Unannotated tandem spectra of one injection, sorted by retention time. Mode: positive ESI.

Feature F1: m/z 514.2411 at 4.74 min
(183.1015,34),(184.0854,8),(211.1327,4),(224.1049,6),(225.1115,100),(226.1144,16)

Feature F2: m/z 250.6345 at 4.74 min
(196.1112,15),(197.1169,100),(198.1205,13),(211.1321,8),(212.1336,5)

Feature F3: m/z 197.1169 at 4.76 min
(153.0674,6),(154.0750,13),(155.0831,46),(156.0858,9),(165.0678,3),(166.0751,15),(167.0826,3),(168.0886,4),(169.0970,3),(181.0858,22),(182.0933,58),(183.0974,6),(195.1007,10),(197.1167,100)

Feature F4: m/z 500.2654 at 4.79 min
(197.1196,15),(211.0992,26),(211.1353,100),(212.1385,17),(500.2685,6)

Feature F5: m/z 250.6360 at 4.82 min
(98.0558,27),(99.0614,5),(106.0706,14),(163.0616,4),(172.0385,7),(196.1115,11),(197.1181,100),(198.1227,17),(211.1337,28),(212.1387,8),(214.1208,7)

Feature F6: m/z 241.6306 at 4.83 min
(98.0543,15),(166.0787,7),(182.0961,10),(183.1035,8),(196.1115,14),(197.1189,100),(198.1202,10),(199.1176,7),(211.1341,24),(215.1193,5)

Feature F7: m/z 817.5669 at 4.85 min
(159.1143,6),(337.2458,14),(338.2493,4),(355.2562,100),(356.2594,25),(373.2663,53),(374.2683,12)

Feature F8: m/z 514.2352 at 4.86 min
(183.0997,22),(184.0843,6),(224.1042,5),(225.1090,100),(226.1119,14)

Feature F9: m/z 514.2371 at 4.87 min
(183.1001,21),(184.0849,10),(224.1029,6),(225.1098,100),(226.1138,14)

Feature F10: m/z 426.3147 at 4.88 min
(133.0983,20),(135.1140,33),(143.0831,23),(145.0993,21),(147.1159,30),(149.1268,22),(159.1143,53),(173.1304,28),(181.1205,19),(185.1281,19),(195.1174,18),(197.1270,23),(199.1440,51),(201.1583,25),(209.1295,17),(213.1613,25),(235.1461,28),(245.1515,17),(259.1613,23),(271.1677,22),(293.2156,18),(299.1355,42),(335.2318,42),(337.2430,30),(353.2470,71),(354.2434,33),(355.2569,100),(356.2628,43)

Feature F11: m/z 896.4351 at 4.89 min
(136.0734,100),(217.1157,77),(235.1044,13),(373.2145,20),(460.2454,15),(485.2195,12),(494.2208,15),(547.2732,30),(564.1351,17),(575.7499,35),(576.2480,18),(625.2858,48),(625.7850,27),(626.2837,15),(676.3174,30),(681.8234,50),(682.3210,25),(682.8231,21),(738.3691,20),(738.8605,27),(739.3621,16),(763.3497,44),(764.3534,13),(773.8829,32),(774.3846,28),(774.8816,13),(864.3914,68),(865.3932,29)

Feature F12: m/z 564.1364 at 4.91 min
(446.1135,4),(503.1276,3),(505.1249,51),(506.1275,17),(562.1449,4),(564.1369,100)

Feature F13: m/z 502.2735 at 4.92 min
(196.1094,10),(197.1154,91),(198.1188,13),(210.1246,5),(211.0949,10),(211.1308,100),(212.1338,18),(502.2732,45)

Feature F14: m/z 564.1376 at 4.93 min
(446.1168,4),(503.1295,5),(505.1252,58),(506.1276,19),(507.1304,3),(562.1443,6),(564.1371,100)

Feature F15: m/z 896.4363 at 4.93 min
(129.0994,6),(136.0747,13),(169.1312,6),(183.1015,6),(197.1153,12),(201.1225,7),(211.0919,8),(217.1185,13),(230.1095,8),(235.1074,6),(239.1182,6),(263.0532,14),(373.1682,13),(524.2130,6),(547.2704,6),(564.1372,100),(565.1407,35),(566.1455,11),(582.1467,7),(625.2883,6),(625.7833,8),(676.3186,6),(681.8139,10),(682.8270,6),(738.3610,8),(763.3487,9),(774.3782,7),(864.3928,8)

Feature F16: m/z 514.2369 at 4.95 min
(184.0835,20),(224.1052,5),(225.1098,100),(226.1138,13)

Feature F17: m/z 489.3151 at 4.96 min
(107.0814,6),(145.0986,6),(146.0964,7),(149.1304,12),(157.0969,8),(159.1135,10),(160.1237,6),(161.1298,23),(163.1060,6),(173.1288,23),(179.1456,7),(182.0923,8),(183.0995,20),(185.1268,6),(187.1460,12),(189.1217,7),(189.1624,6),(191.1375,6),(192.1425,8),(197.1148,100),(198.1206,21),(199.1453,8),(201.1596,6),(231.1335,6),(233.1536,9),(239.1767,7),(242.1902,6),(427.3163,7)

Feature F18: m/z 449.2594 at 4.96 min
(95.0593,5),(109.1006,5),(121.0386,15),(137.0439,16),(139.0485,100),(139.1103,5),(140.0507,4),(405.2675,5),(431.2494,14),(432.2575,6),(449.2582,59)

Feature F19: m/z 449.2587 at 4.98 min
(109.0992,4),(119.0822,5),(121.0379,12),(121.1011,5),(131.0830,4),(137.0432,21),(138.0441,4),(139.0485,100),(140.0523,8),(159.1146,9),(161.1268,5),(355.2582,15),(429.2282,12),(431.2517,17),(447.2369,29),(449.2576,55)

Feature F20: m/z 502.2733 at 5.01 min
(196.1082,6),(197.1150,47),(198.1185,7),(211.0931,6),(211.1306,100),(212.1341,24),(500.2575,6),(502.2730,16)

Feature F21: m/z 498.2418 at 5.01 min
(197.1151,20),(210.1245,6),(211.1305,100),(212.1339,12)

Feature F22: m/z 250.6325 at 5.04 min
(98.0549,12),(106.0693,7),(166.0738,7),(182.0936,5),(195.0992,4),(196.1109,9),(197.1150,100),(198.1181,18),(211.1306,15),(212.1337,5)

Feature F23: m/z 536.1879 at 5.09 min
(182.0932,7),(183.0997,100),(184.1031,13),(263.0551,33),(264.0562,4)

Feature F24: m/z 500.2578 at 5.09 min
(197.1157,44),(198.1181,7),(210.1245,7),(211.1302,100),(212.1330,17)

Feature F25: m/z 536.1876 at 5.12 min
(182.0914,6),(183.1000,100),(184.1018,14),(263.0554,33),(264.0564,6)

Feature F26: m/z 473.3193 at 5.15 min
(146.0571,11),(164.0693,8),(171.0975,6),(183.1000,17),(197.1138,5),(198.0893,6),(199.0946,100),(200.0971,16),(274.1391,28),(275.1391,6)

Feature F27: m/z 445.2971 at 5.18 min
(111.0793,4),(121.0807,5),(121.0993,4),(137.0444,100),(138.0461,5),(150.0326,4),(155.0833,4),(158.1017,4),(159.1101,10),(183.1012,5),(184.1134,6),(191.1414,6),(197.1223,5),(203.1881,5),(213.0540,4),(214.1465,4),(214.1676,5),(223.1451,5),(225.1180,5),(227.1709,4),(271.2021,7),(285.1222,4),(351.1753,7),(397.2010,5),(427.2178,5),(427.2831,5),(429.2482,23),(445.2962,69)

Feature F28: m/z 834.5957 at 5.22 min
(355.2574,100),(356.2610,24),(373.2676,84),(374.2714,20),(391.2777,7),(426.3145,20),(427.3178,5)

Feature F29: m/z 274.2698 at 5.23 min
(86.9802,4),(91.0558,4),(106.0898,4),(109.0996,3),(116.9983,4),(135.1141,4),(151.1061,3),(173.1035,3),(187.0769,4),(212.2312,5),(215.0373,3),(217.0698,3),(256.2597,25),(256.2941,4),(257.2617,9),(266.0874,3),(274.2706,100)

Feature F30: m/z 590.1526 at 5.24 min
(197.1162,4),(472.1285,2),(529.1420,3),(531.1400,47),(532.1418,15),(533.1440,3),(588.1558,6),(590.1511,100)

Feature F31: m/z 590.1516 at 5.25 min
(472.1265,5),(529.1416,3),(531.1387,57),(532.1421,20),(533.1451,4),(588.1537,6),(590.1509,100)

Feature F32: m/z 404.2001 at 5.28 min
(91.0558,5),(93.0694,20),(105.0685,100),(106.0723,8),(111.0428,10),(121.0628,78),(122.0669,9),(129.0531,7),(147.0616,5)

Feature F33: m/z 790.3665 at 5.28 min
(105.0687,78),(106.0722,8),(121.0633,43),(129.0525,11),(147.0630,16),(267.1177,42),(268.1210,6),(281.0972,5),(387.1731,100),(388.1769,23),(409.1547,16)

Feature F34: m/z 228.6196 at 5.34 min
(128.0568,5),(129.0293,6),(155.0704,5),(156.0860,4),(162.0553,4),(163.0627,5),(166.0744,32),(167.0753,10),(168.0745,11),(174.0521,12),(181.0839,9),(182.0927,8),(183.1000,100),(184.1049,16),(199.0697,27)

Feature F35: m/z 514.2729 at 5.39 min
(183.1002,25),(184.0850,5),(184.1025,5),(197.1150,5),(211.1307,5),(212.1007,5),(213.1088,22),(214.1148,6),(225.1101,100),(226.1131,14),(227.1249,31),(511.2929,5),(514.2740,25)

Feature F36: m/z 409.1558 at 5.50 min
(105.0689,15),(129.0692,8),(131.0818,6),(134.1049,9),(135.1147,9),(147.1109,11),(151.1082,6),(159.1133,10),(161.1310,23),(163.1463,7),(181.0974,7),(195.1382,9),(197.1196,6),(199.1449,8),(207.1361,6),(216.1838,6),(221.1478,11),(301.2134,7),(305.2933,6),(320.2914,100),(321.2935,9),(322.3026,7),(355.2556,10),(357.2754,53),(358.2827,9),(373.2654,8),(391.3505,8),(409.1530,44)

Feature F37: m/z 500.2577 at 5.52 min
(196.1098,5),(197.1155,65),(198.1206,11),(210.1254,6),(211.1304,100),(212.1354,22),(213.1406,4),(374.1917,22),(375.1959,4),(387.1625,8),(500.2568,55)

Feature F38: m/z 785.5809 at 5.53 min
(135.1168,6),(147.1132,4),(149.1285,8),(219.1715,5),(235.1637,5),(339.2639,6),(357.2726,100),(358.2749,24),(375.2867,5),(443.2799,17),(444.2811,6)

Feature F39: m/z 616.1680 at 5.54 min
(498.1430,3),(555.1593,3),(557.1556,45),(558.1558,15),(559.1587,2),(614.1709,5),(616.1659,100)

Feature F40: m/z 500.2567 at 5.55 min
(196.1075,5),(197.1155,45),(198.1180,7),(199.0947,13),(210.1250,8),(211.1303,100),(212.1362,21),(227.0877,21),(374.1946,19),(387.1609,7),(402.1901,5),(500.2564,34)

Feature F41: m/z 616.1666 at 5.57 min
(498.1421,3),(555.1606,3),(557.1539,44),(558.1566,15),(559.1610,3),(614.1715,6),(616.1658,100)

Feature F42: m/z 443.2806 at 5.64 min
(91.0564,4),(95.0818,6),(108.0451,4),(119.0873,7),(121.0952,6),(135.0770,8),(135.1150,10),(143.0786,6),(147.1142,7),(153.0965,4),(163.0790,4),(164.0678,6),(175.1431,4),(183.0942,5),(184.0755,4),(189.1609,5),(195.1191,5),(197.1201,7),(200.1036,5),(221.1514,6),(311.1561,4),(351.1793,6),(375.1437,4),(388.1735,4),(405.2949,4),(425.2808,6),(441.3130,6),(443.2813,100)

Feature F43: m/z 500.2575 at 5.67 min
(212.1021,32),(226.1176,7),(227.1251,100),(228.1281,15),(274.1392,6),(500.2565,16)

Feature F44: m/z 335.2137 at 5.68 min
(104.0637,9),(106.0364,5),(107.0864,7),(117.0702,11),(119.0841,8),(121.1029,7),(123.0490,6),(129.0687,6),(131.0819,6),(143.0880,6),(147.0812,5),(149.0590,15),(150.0607,9),(155.0849,6),(163.1089,10),(165.1234,5),(166.0477,6),(167.0687,6),(171.1143,10),(175.1173,7),(199.0692,8),(222.1129,6),(247.0907,8),(255.1008,6),(280.2230,9),(307.2976,6),(321.1957,5),(335.2146,100)

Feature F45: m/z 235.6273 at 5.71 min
(163.0602,5),(181.0847,5),(182.0922,13),(183.0994,100),(184.1036,16),(197.1159,31),(198.1183,8)

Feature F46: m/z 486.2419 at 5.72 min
(183.1000,12),(184.0827,8),(197.1150,42),(198.1185,5),(210.0860,4),(211.0939,100),(212.0982,18)

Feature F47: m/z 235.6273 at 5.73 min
(163.0602,6),(166.0712,5),(181.0874,5),(182.0930,15),(183.0998,100),(184.1028,14),(197.1153,27),(198.1188,7)

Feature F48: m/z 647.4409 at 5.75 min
(335.2135,100),(336.2173,17),(337.2269,10)

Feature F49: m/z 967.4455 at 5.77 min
(210.0869,8),(211.0940,100),(212.0986,14),(484.2248,14)

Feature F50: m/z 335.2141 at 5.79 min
(91.0491,7),(95.0825,9),(109.0965,4),(129.0667,5),(131.1339,7),(135.1182,6),(149.0059,6),(149.0619,5),(151.0789,5),(160.1128,4),(165.0955,5),(175.0680,4),(191.0677,5),(203.0219,4),(219.1094,5),(229.0666,7),(230.0730,4),(235.1315,5),(242.1211,6),(247.0791,6),(251.1144,5),(254.1250,5),(276.2519,6),(276.8968,5),(277.2563,5),(294.2378,5),(313.0754,5),(335.2146,100)

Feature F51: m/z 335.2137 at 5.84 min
(91.0525,9),(93.0671,10),(95.0890,7),(105.0305,6),(105.0728,7),(107.0857,12),(110.0603,6),(123.0446,5),(125.1012,6),(139.0711,7),(151.1139,5),(153.0795,6),(154.0865,5),(159.1152,7),(173.0535,5),(173.1267,5),(189.1260,7),(197.1135,6),(204.1460,5),(217.0751,10),(221.1169,7),(229.1035,5),(251.0903,6),(260.0827,5),(278.2408,7),(286.1013,6),(294.2399,9),(335.2116,100)

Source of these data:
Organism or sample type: Mus musculus
MS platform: impact
Health: healthy
Method: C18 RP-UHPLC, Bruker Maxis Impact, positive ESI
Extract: methanol-water (1:1)
Material: caecum tissue
Dataset: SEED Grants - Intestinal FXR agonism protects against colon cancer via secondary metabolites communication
